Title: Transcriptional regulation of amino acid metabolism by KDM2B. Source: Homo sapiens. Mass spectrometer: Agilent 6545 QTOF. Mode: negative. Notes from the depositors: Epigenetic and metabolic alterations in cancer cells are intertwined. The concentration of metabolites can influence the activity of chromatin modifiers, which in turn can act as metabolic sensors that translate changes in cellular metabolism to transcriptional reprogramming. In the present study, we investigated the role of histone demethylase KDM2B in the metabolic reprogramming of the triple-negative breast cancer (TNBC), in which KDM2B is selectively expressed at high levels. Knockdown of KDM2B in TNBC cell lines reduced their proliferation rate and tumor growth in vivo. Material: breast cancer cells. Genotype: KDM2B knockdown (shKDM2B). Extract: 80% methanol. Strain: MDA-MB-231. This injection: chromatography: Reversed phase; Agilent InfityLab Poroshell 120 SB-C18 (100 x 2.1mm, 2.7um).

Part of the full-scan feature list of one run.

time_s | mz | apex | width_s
177 | 313.079 | 2.0e5 | 4
177 | 343.090 | 1.7e5 | 4
177 | 365.050 | 1.5e5 | 4
177 | 402.975 | 1.1e5 | 4
177 | 411.996 | 1.1e5 | 5
177 | 571.131 | 1.0e5 | 3
177 | 302.066 | 9.2e4 | 4
177 | 325.032 | 7.9e4 | 4
177 | 330.069 | 7.0e4 | 4
177 | 392.946 | 3.7e4 | 4
177 | 427.915 | 3.4e4 | 3
177 | 366.998 | 3.3e4 | 4
178 | 429.912 | 3.4e4 | 4
179 | 129.018 | 2.4e5 | 5
179 | 328.090 | 1.5e5 | 4
179 | 550.165 | 4.1e4 | 3
179 | 318.061 | 1.5e5 | 4
179 | 360.072 | 1.4e5 | 4
180 | 259.130 | 2.9e5 | 4
181 | 664.119 | 9.1e4 | 5
182 | 402.994 | 5.2e4 | 26
182 | 187.108 | 5.1e4 | 4
183 | 114.055 | 7.3e4 | 3
183 | 316.898 | 5.4e4 | 7
183 | 245.114 | 4.2e4 | 5
183 | 240.910 | 4.1e4 | 34
183 | 318.895 | 3.8e4 | 4
183 | 178.023 | 3.7e4 | 6
183 | 209.833 | 1.5e5 | 62
183 | 291.958 | 4.9e4 | 5
183 | 335.958 | 4.3e4 | 68
184 | 345.986 | 5.9e4 | 56
184 | 159.859 | 4.5e4 | 20
184 | 337.955 | 4.1e4 | 67
184 | 231.931 | 9.1e4 | 8
184 | 160.043 | 4.8e4 | 3
185 | 148.918 | 4.6e4 | 58
185 | 605.913 | 4.3e4 | 54
186 | 347.983 | 4.2e4 | 29
186 | 159.851 | 4.0e4 | 5
186 | 147.939 | 3.9e4 | 41
186 | 167.883 | 9.9e4 | 55
186 | 311.037 | 3.5e4 | 4
187 | 360.087 | 1.6e5 | 4
187 | 196.894 | 6.9e4 | 62
187 | 352.854 | 5.8e4 | 49
187 | 222.043 | 3.8e4 | 6
188 | 479.091 | 4.3e4 | 4
188 | 127.000 | 3.4e4 | 6
188 | 172.867 | 1.2e5 | 60
188 | 251.104 | 6.2e4 | 4
188 | 127.869 | 4.0e4 | 63
189 | 132.867 | 4.1e4 | 7
189 | 212.873 | 3.9e4 | 57
189 | 178.023 | 3.6e4 | 3
189 | 215.868 | 3.0e5 | 56
189 | 182.896 | 2.2e5 | 59
189 | 123.945 | 1.9e5 | 59
189 | 225.897 | 1.9e5 | 56
189 | 219.931 | 1.4e5 | 60
189 | 258.916 | 1.3e5 | 61
189 | 203.936 | 1.2e5 | 61
189 | 189.931 | 1.1e5 | 49
189 | 187.872 | 6.5e4 | 56
189 | 220.855 | 5.8e4 | 58
189 | 338.859 | 5.7e4 | 30
189 | 161.849 | 4.7e4 | 61
189 | 204.943 | 3.9e4 | 27
190 | 188.932 | 2.1e5 | 59
190 | 336.859 | 1.7e5 | 33
190 | 217.865 | 1.7e5 | 55
190 | 126.880 | 9.7e4 | 61
190 | 307.856 | 7.9e4 | 51
190 | 118.898 | 7.1e4 | 57
190 | 134.893 | 6.2e4 | 50
190 | 326.830 | 5.7e4 | 32
190 | 106.942 | 5.1e4 | 58
190 | 136.908 | 2.9e5 | 59
190 | 170.870 | 2.0e5 | 60
190 | 128.877 | 6.4e4 | 60
190 | 308.864 | 5.7e4 | 31
190 | 163.846 | 4.3e4 | 58
190 | 320.887 | 3.4e4 | 56
190 | 242.900 | 3.3e4 | 40
191 | 194.924 | 9.7e4 | 58
191 | 122.893 | 4.0e4 | 59
192 | 102.947 | 2.1e5 | 53
192 | 138.906 | 9.3e4 | 60
192 | 213.871 | 2.2e5 | 59
192 | 159.859 | 4.8e4 | 9
192 | 127.039 | 4.2e4 | 4
193 | 142.050 | 1.4e5 | 5
193 | 124.893 | 4.2e4 | 62
193 | 248.887 | 3.5e4 | 53
193 | 467.091 | 1.1e5 | 5
193 | 178.016 | 3.8e4 | 5
194 | 328.046 | 1.3e5 | 4
194 | 125.872 | 6.6e4 | 62
194 | 103.919 | 1.1e5 | 60
194 | 202.071 | 6.8e4 | 4
